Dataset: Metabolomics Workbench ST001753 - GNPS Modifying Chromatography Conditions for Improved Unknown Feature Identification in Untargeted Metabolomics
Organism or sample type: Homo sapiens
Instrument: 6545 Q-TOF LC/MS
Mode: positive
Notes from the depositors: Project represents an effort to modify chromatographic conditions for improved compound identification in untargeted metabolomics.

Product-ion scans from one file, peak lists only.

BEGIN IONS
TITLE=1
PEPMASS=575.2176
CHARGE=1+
83.0489 6
219.1049 6
251.1252 5
263.0935 100
264.0998 4
307.0839 46
308.0862 6
487.2352 58
488.2411 4
526.1534 5
531.2247 36
532.2259 8
557.2090 7
575.2193 26
END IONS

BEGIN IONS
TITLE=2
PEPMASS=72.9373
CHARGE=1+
41.0399 3
43.0179 3
45.0343 11
55.9347 62
72.9374 100
END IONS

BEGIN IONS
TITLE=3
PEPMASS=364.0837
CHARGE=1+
201.9888 4
204.9912 4
207.0099 4
219.0461 12
223.0057 4
231.0434 5
233.0584 5
235.0779 7
237.0558 10
274.0627 11
277.0517 7
279.0676 59
281.0458 100
282.0470 4
END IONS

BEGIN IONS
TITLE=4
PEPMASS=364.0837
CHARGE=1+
95.0855 8
134.9868 8
219.0464 25
222.9995 9
233.0623 8
235.0765 18
237.0569 18
261.0521 14
274.0641 8
277.0494 7
279.0664 66
281.0472 100
282.0456 7
333.6519 6
END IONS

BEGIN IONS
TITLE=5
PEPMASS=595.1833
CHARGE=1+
124.0803 1
165.0342 1
203.0114 1
249.0568 1
251.0712 2
355.0641 1
383.1308 3
401.1394 100
402.1433 14
403.1545 13
419.1483 10
461.1514 2
516.2650 2
595.1836 2
END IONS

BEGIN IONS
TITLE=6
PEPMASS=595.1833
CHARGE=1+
113.0585 1
168.0641 1
251.0736 1
352.1778 1
383.1181 2
401.1396 100
402.1432 12
403.1556 14
404.1584 1
419.1503 5
420.1564 2
461.1598 1
577.1772 1
595.1841 2
END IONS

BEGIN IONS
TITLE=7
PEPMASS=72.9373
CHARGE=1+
41.0385 1
43.0173 1
44.9901 1
45.0338 11
45.0527 2
55.9348 62
72.9372 100
END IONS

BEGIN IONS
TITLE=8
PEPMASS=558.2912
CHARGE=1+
135.1125 2
165.0892 13
177.1260 3
201.1261 3
203.1044 2
205.1216 4
217.1205 3
301.2119 2
311.2001 6
329.2108 19
330.2140 3
347.2202 100
348.2231 10
558.2890 1
END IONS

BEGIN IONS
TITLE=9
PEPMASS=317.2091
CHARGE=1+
43.0194 50
46.0646 44
53.0394 47
69.0694 67
105.0693 46
119.0856 57
143.0857 45
145.0653 56
159.0797 100
194.1135 61
195.1086 46
203.1443 79
211.1087 83
317.2056 55
END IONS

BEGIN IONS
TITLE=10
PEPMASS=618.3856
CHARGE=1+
85.0274 5
97.1023 2
140.0674 1
177.1093 2
255.1613 1
269.1699 1
281.1676 2
283.1901 1
299.1342 2
307.0991 1
442.3508 30
443.3572 6
600.2452 1
618.3842 100
END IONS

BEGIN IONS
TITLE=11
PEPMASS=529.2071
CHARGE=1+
177.1631 1
199.0199 2
203.1792 1
307.1650 4
308.1676 1
309.1786 1
339.2617 1
353.1704 23
354.1747 2
483.1916 1
485.2112 1
488.2650 2
510.8406 1
529.2026 100
END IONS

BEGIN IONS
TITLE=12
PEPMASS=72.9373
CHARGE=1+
42.0420 2
43.0177 10
43.0349 2
44.9955 2
45.0340 6
55.0540 2
55.9346 77
72.9373 100
END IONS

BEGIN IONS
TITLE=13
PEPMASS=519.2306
147.0647 4
343.2226 10
420.1980 5
440.1873 4
457.1850 5
465.1975 9
466.2037 16
481.1954 4
483.2049 53
484.2126 37
501.2164 100
502.2234 93
504.1991 11
519.2318 88
END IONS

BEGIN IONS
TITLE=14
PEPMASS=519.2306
184.9761 4
325.2144 3
343.2215 9
344.2289 5
432.1634 4
440.2187 3
466.2016 24
481.1821 4
483.2060 45
484.2122 32
501.2168 90
502.2232 100
504.2038 12
519.2305 69
END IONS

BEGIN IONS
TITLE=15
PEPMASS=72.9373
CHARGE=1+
41.0383 3
42.0331 1
43.0537 1
45.0344 12
55.9347 55
57.0577 1
57.7120 3
58.0397 4
72.9370 100
END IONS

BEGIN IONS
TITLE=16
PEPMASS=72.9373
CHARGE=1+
41.0391 6
42.0339 1
43.0177 3
44.9926 1
45.0340 20
55.9346 82
72.9370 100
END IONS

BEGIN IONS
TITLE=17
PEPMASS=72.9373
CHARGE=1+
42.0329 2
45.0347 16
55.9348 84
56.0489 2
58.0400 2
72.9374 100
END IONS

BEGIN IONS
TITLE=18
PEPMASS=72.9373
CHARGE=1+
43.0185 4
44.0501 2
45.0342 12
55.9347 63
56.9650 1
72.9372 100
END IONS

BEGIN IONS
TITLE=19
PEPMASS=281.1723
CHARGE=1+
61.0390 45
83.0858 67
109.0328 76
121.0976 45
122.9893 88
123.9913 95
135.1176 89
139.0175 55
147.1148 50
150.0081 46
166.9172 77
194.0681 100
210.1466 53
263.1437 99
END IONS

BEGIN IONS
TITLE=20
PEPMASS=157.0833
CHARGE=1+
51.9399 18
52.9479 100
55.9349 30
56.9409 27
69.0324 16
72.9855 16
79.9431 25
83.9292 66
84.9605 28
94.9428 24
96.9368 99
124.9528 14
128.0582 25
130.0605 15
END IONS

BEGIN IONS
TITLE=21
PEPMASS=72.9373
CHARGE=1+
41.0395 6
44.0156 3
44.0500 2
45.0345 17
55.9348 80
72.9375 100
END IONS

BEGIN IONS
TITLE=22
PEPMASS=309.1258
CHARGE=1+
43.0543 6
71.0854 5
121.1000 4
122.9869 8
149.0036 6
151.0168 6
153.0375 14
169.9668 5
179.0513 37
183.0101 6
199.0417 5
225.0557 9
227.0719 100
268.0985 47
END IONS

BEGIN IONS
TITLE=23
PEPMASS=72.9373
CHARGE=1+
41.0126 1
43.0174 1
45.0341 10
55.0535 1
55.9348 55
72.9376 100
END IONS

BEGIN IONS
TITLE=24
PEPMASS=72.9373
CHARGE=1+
42.0090 2
43.0182 8
43.0370 3
44.9926 4
45.0339 13
55.9346 99
72.9371 100
END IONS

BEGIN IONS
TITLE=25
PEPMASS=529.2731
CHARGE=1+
81.0692 1
267.0833 2
339.2682 2
395.1765 2
407.1654 3
409.1801 13
411.1970 100
412.2003 9
429.2098 10
430.2051 3
452.2248 10
470.2333 11
471.2309 2
488.2477 4
END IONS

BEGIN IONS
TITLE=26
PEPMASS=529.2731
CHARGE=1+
217.0276 2
337.1578 2
373.1294 2
376.1844 2
383.1589 2
409.1805 6
410.1838 2
411.1969 100
412.1997 9
429.2092 10
430.2103 4
452.2224 10
470.2306 5
488.2393 5
END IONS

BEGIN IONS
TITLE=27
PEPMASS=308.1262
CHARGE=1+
95.0738 3
103.0550 34
117.0710 3
128.0522 3
136.0817 4
142.9974 4
206.0935 10
223.9603 3
234.0895 54
244.8613 10
250.8420 4
276.1001 100
277.1058 5
308.1278 43
END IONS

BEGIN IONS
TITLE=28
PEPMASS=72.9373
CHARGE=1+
41.0132 2
41.0392 2
43.0177 2
43.0346 1
44.0128 1
44.9974 3
45.0341 11
55.9345 77
56.0488 1
57.0570 3
58.0606 1
72.9370 100
END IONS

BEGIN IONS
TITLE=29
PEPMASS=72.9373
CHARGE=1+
43.0174 2
44.9916 1
45.0156 3
45.0338 11
45.0530 3
55.0172 1
55.0540 1
55.0896 2
55.9347 64
56.0511 1
57.0530 1
72.9373 100
END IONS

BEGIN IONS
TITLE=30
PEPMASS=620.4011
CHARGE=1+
85.0302 3
104.1056 2
109.1003 2
125.0980 2
149.1303 2
241.1413 1
269.1760 2
301.1463 2
367.2810 5
444.3652 37
445.3719 3
543.1210 1
610.8581 1
620.3977 100
END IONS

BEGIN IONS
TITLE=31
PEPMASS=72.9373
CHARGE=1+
41.0401 3
43.0175 2
44.0476 1
45.0339 15
53.9392 2
55.0541 3
55.9348 55
55.9812 1
72.9372 100
END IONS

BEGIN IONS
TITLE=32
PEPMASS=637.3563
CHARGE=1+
74.9326 1
164.9203 1
350.1451 1
461.2773 1
461.3218 47
461.4063 1
462.3234 8
546.5237 1
573.2444 1
619.3271 1
629.2042 1
637.3536 100
END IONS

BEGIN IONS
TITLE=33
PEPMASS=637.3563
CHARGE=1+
232.8797 1
240.0969 1
287.1960 1
370.1848 1
461.3232 48
462.0739 1
462.3263 8
507.2569 1
573.2479 1
577.3096 1
578.0422 1
619.3253 1
637.3535 100
END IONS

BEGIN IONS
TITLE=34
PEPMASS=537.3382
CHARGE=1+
86.0962 3
104.1066 3
105.1104 2
184.0723 100
185.0754 24
186.0801 2
207.1293 1
281.0444 1
361.2733 1
442.2383 1
501.3144 2
519.3248 27
520.3285 3
537.3347 2
END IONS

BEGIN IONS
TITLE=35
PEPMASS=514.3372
81.0698 4
95.0856 15
121.0993 4
135.1178 4
141.0188 6
149.1332 5
159.0268 14
165.1607 4
189.1635 10
203.1790 7
259.2369 4
285.2563 100
286.2582 13
303.2664 12
END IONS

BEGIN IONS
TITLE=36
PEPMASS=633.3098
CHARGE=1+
87.0531 2
163.0001 2
191.0788 2
199.0207 11
217.0955 2
281.2433 60
282.2432 5
457.2757 91
458.2780 13
533.2092 2
573.2644 2
582.2429 2
583.8061 2
633.3088 100
END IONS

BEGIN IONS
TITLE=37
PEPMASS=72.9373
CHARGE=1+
41.0385 2
42.0339 2
44.9967 2
45.0344 12
55.9348 64
58.0430 2
70.9402 1
72.9371 100
END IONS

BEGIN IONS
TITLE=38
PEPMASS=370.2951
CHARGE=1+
57.0717 2
60.0824 21
85.0304 100
85.1026 1
96.0907 1
97.1030 2
121.1020 2
125.1331 2
144.1036 4
167.1463 2
173.1342 1
209.1927 2
311.2235 9
370.2954 66
END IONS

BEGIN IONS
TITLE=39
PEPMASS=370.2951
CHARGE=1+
60.0839 23
69.0728 2
83.0891 3
85.0318 100
86.0343 2
97.1036 3
111.1212 1
129.0943 1
144.1034 3
209.1921 1
311.2251 11
312.2247 1
370.2981 62
END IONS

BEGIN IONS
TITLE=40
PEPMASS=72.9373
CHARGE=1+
43.0425 3
44.0547 6
45.0009 1
45.0388 11
55.9396 100
69.9418 1
END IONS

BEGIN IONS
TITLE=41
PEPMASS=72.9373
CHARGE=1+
41.0136 2
41.0385 2
42.0338 3
44.0491 2
44.9974 1
45.0346 12
55.9347 66
72.9375 100
END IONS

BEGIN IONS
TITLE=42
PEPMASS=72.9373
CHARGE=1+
43.0177 3
44.9921 4
45.0347 13
55.9348 77
72.9374 100
END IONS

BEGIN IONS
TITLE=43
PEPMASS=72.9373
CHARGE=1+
41.0392 4
43.0175 2
44.0512 5
44.9973 5
45.0340 15
55.9348 88
56.8278 2
72.9372 100
END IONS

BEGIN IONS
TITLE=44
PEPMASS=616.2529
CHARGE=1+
132.1008 2
189.0640 2
297.1246 3
301.1170 8
327.1257 2
495.2409 3
525.2120 2
543.2194 8
554.2418 2
558.1962 2
581.2360 3
598.2402 53
599.2426 17
616.2502 100
END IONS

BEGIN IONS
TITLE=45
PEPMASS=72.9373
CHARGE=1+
41.0379 2
44.0498 3
44.9961 2
45.0342 10
46.0650 4
55.9348 84
56.0568 2
57.0562 1
72.9372 100
END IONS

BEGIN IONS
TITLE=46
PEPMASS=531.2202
199.0192 1
217.0350 1
309.1798 4
355.1867 24
356.1874 2
437.1466 1
485.2176 2
513.3333 1
514.1325 1
531.2187 100
END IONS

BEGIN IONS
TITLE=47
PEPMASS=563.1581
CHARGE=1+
341.1171 9
401.1392 55
413.1411 15
415.1172 7
429.1330 7
441.1329 8
457.1282 16
459.1396 7
467.1872 8
471.1418 5
499.1407 81
500.1414 10
517.1497 100
518.1558 11
END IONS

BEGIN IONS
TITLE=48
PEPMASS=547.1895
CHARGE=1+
325.1454 13
343.1191 25
371.1563 33
385.1714 10
413.1629 12
421.1618 6
431.1720 49
441.1575 25
443.1688 7
459.1654 32
483.1691 7
487.1623 37
501.1374 10
547.1909 100
END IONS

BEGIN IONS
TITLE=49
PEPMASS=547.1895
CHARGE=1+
325.1465 11
343.1187 15
371.1592 13
385.1667 6
399.1474 8
413.1603 13
417.1613 6
431.1741 27
432.1741 6
441.1573 8
459.1677 29
487.1632 27
501.1735 6
547.1917 100
END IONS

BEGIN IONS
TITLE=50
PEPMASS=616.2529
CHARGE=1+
286.1262 2
311.8245 2
315.1324 2
349.0123 2
419.1788 2
454.1015 2
485.2249 2
525.2136 2
543.2181 6
580.2312 2
584.1331 2
598.2411 29
599.2424 8
616.2501 100
END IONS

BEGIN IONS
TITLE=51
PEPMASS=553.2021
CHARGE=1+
46.0658 3
297.1808 2
331.1613 8
363.0959 2
371.1794 2
377.1703 32
378.1737 2
459.1994 2
469.1789 3
487.1872 4
489.1877 3
490.2353 2
508.0540 2
553.2003 100
END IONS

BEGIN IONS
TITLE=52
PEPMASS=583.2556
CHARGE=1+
89.0587 2
184.0727 21
253.1361 1
281.1674 2
297.1206 20
298.1252 2
385.1831 2
400.2565 2
431.1551 1
467.1055 1
486.2578 2
538.1209 1
566.3236 8
583.2515 100
END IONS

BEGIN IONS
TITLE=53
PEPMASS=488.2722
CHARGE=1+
86.0966 1
104.1075 2
189.1585 1
311.1273 1
341.1636 1
408.2522 1
426.2659 1
429.2001 4
452.2439 2
460.7521 1
461.7397 1
470.2209 1
470.2534 4
488.2696 100
END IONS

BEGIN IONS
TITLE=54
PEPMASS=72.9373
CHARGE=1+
41.0392 2
43.0192 4
45.0339 15
45.2680 1
55.0170 1
55.9347 76
72.9369 100
END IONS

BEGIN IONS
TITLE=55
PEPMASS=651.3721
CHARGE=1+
104.1061 1
155.0843 1
211.0723 1
430.2538 1
441.8868 1
457.3242 1
475.2650 1
475.3388 48
476.3434 4
511.2035 1
520.6808 1
534.2034 1
602.1553 1
651.3699 100
END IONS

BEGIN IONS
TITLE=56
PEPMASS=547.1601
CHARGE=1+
133.0850 1
192.1461 1
227.0697 1
274.0833 8
372.2483 1
410.2324 1
435.1120 1
464.9717 1
473.1551 1
511.1323 1
529.1495 18
529.1962 4
530.1500 4
547.1584 100
END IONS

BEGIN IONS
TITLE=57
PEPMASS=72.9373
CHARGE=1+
43.0187 1
44.9987 2
45.0357 14
53.0400 4
55.0193 1
55.0561 2
55.9362 69
55.9741 1
57.0585 1
72.9389 100
END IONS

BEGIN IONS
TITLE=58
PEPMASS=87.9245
41.0395 46
43.0554 100
46.0659 52
46.9880 35
55.9356 82
55.9578 39
59.9589 9
59.9989 13
60.0813 9
69.9397 9
71.9288 6
END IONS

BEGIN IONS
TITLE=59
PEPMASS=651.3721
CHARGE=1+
104.1063 1
140.0661 1
213.1451 1
338.1273 1
341.1263 1
433.0927 1
452.0780 1
475.3385 47
476.3445 7
539.5964 2
584.3219 1
633.3054 1
634.1649 1
651.3704 100
END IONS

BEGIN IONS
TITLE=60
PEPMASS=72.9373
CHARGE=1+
41.0379 1
44.0501 1
44.0590 2
44.9972 4
45.0334 10
55.9348 49
72.9377 100
END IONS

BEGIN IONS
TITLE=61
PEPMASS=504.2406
95.0844 2
250.2632 2
329.2430 28
411.1887 4
420.1983 3
422.2104 3
424.2286 6
440.2184 3
466.2032 2
468.2176 100
469.2204 19
486.2275 88
487.2296 15
504.2411 66
END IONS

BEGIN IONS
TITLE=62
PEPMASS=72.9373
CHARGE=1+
41.0382 5
43.0350 2
44.0503 3
44.9911 6
45.0336 12
55.0537 3
55.9348 76
55.9557 6
72.9373 100
END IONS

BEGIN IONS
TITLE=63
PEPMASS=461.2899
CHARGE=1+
84.9598 7
99.0432 8
121.0997 12
147.1153 8
173.0952 7
199.1447 6
251.1775 22
269.1880 67
270.1898 7
279.2051 5
287.1984 100
379.2603 9
443.2732 7
461.2854 30
END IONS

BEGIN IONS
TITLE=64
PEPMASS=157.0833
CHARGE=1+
52.9478 100
56.9638 45
67.9977 23
68.9984 43
83.9294 90
84.9396 19
92.9663 17
94.9662 18
96.9372 96
112.9575 23
128.0590 19
130.0634 24
141.0712 45
142.0760 40
END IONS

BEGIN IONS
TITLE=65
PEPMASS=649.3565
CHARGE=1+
181.0113 1
199.0209 1
455.2733 2
455.3056 4
464.7465 1
473.2484 1
473.3226 36
474.3258 5
515.3270 1
541.6872 1
617.1833 1
631.3319 1
632.7189 1
649.3532 100
END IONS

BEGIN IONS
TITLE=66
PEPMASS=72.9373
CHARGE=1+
41.0270 2
41.0381 3
43.0182 9
44.0494 2
44.9943 8
45.0345 14
55.0552 3
55.9348 100
56.1970 1
72.9374 98
END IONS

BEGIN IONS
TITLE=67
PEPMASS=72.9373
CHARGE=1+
41.0386 11
43.0181 7
43.0341 3
44.0139 1
45.0342 8
55.9348 92
55.9628 1
56.9637 2
58.0421 2
72.9373 100
END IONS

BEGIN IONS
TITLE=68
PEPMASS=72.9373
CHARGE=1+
44.0142 7
44.9920 6
45.0340 12
54.9449 2
55.9348 100
56.1136 1
72.9373 100
END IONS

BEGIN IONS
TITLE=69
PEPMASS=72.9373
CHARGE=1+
41.0389 7
44.9789 4
44.9931 4
45.0340 25
55.9347 63
56.1321 1
72.9371 100
END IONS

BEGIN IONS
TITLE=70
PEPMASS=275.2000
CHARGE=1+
67.0548 43
81.0703 71
83.0854 35
91.0540 89
93.0701 53
105.0691 41
119.0861 30
123.0807 31
133.1012 100
147.1162 50
149.0961 33
159.1167 29
163.1106 32
275.1979 99
END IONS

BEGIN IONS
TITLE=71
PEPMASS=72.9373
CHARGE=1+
41.0267 5
42.0335 3
43.0177 1
44.0486 2
44.9965 1
45.0343 15
55.9348 93
55.9621 2
72.9372 100
END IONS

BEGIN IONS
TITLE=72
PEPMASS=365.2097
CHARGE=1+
40.9994 6
83.0869 6
137.0031 6
157.0632 7
207.0792 6
215.0692 9
216.9485 7
221.0588 5
222.0316 8
250.2493 5
321.2361 8
325.1408 12
347.1266 11
365.2066 100
END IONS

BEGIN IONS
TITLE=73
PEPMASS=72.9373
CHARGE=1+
45.0343 13
55.0547 2
55.6458 2
55.9348 85
72.9372 100
END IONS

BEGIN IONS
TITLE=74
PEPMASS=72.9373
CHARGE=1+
41.0362 2
43.0178 1
44.9972 11
45.0340 25
55.0183 3
55.0546 2
55.9343 55
56.0023 1
56.1114 1
58.0406 4
71.0686 3
72.9371 100
END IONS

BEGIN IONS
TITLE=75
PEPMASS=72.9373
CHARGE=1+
41.0404 2
43.0176 1
44.0503 6
44.9971 3
45.0343 16
55.0175 4
55.9350 72
72.9373 100
END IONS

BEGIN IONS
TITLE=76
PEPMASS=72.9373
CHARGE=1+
43.0185 3
44.9905 1
45.0340 21
55.9348 85
56.0223 1
58.0405 2
58.0639 5
72.9370 100
END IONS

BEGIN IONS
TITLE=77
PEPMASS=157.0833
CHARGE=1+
41.0387 15
51.9399 13
52.9480 45
53.9377 10
56.9652 25
67.0549 10
71.0483 14
83.9303 100
94.9432 26
96.9369 66
97.9350 13
98.9596 14
115.0526 34
116.0550 12
END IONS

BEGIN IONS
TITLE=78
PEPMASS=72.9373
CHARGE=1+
44.0503 2
44.9965 6
45.0338 19
55.9348 74
56.9345 2
57.0337 2
58.0597 1
72.9371 100
END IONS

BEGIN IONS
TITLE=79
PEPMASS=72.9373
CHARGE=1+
41.0248 3
43.0355 2
44.0497 2
44.9983 2
45.0340 23
55.9346 45
55.9628 1
56.0745 1
58.0260 1
72.9372 100
END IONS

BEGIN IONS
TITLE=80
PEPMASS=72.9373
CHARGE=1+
41.0405 5
43.0176 3
44.9916 3
45.0338 21
55.9347 79
56.0012 1
57.0334 4
58.0406 2
72.9371 100
END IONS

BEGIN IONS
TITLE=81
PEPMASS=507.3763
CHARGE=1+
46.0660 3
62.0612 2
109.0932 2
203.1766 3
239.0903 2
249.1921 2
253.1866 1
331.2572 3
428.1746 2
462.1957 1
473.2203 1
475.3500 52
476.3535 5
507.3749 100
END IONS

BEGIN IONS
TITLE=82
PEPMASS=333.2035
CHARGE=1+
141.9696 7
151.0177 8
185.0266 6
197.0207 5
201.0349 7
215.0502 8
237.0566 8
274.0634 6
275.0717 11
281.0978 12
283.1100 27
289.0901 6
331.1331 54
333.2016 100
END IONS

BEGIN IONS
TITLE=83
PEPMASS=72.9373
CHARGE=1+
41.0396 4
43.0176 6
44.9915 5
45.0343 25
55.0538 3
55.9348 96
72.9371 100
END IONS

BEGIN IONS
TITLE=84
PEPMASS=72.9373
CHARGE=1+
43.0186 5
44.9972 3
45.0343 11
55.0560 1
55.9345 48
57.0344 1
67.9265 2
72.9371 100
END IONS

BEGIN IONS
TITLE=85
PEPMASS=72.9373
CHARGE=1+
44.0502 2
45.0336 19
55.9348 100
56.0464 2
56.9635 1
72.9371 69
END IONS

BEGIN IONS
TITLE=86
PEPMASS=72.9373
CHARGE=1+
43.0187 7
43.0365 6
44.9916 2
45.0339 17
55.9346 51
58.0421 5
72.9371 100
END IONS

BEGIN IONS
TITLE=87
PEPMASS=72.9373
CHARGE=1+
41.0387 16
43.0184 3
44.0503 8
45.0338 16
55.9350 93
72.9372 100
END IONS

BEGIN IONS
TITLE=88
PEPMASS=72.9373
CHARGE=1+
41.0395 7
43.0174 7
43.1243 2
43.3919 1
44.9959 3
45.0339 18
45.0531 3
55.9345 89
56.0492 1
72.9369 100
END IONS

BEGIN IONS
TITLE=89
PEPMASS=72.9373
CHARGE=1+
43.0349 4
44.0139 2
44.9930 11
45.0333 6
55.9348 40
56.0876 1
72.9373 100
END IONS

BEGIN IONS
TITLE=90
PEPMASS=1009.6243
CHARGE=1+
86.0956 1
104.1068 13
146.9811 1
457.2307 4
494.3242 1
508.3372 1
516.3046 34
517.3077 2
597.4199 1
1009.6204 100
END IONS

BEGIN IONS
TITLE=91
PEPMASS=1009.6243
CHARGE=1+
86.0962 1
104.1067 12
457.2311 4
508.3355 1
516.3046 32
517.3062 2
1009.6211 100
END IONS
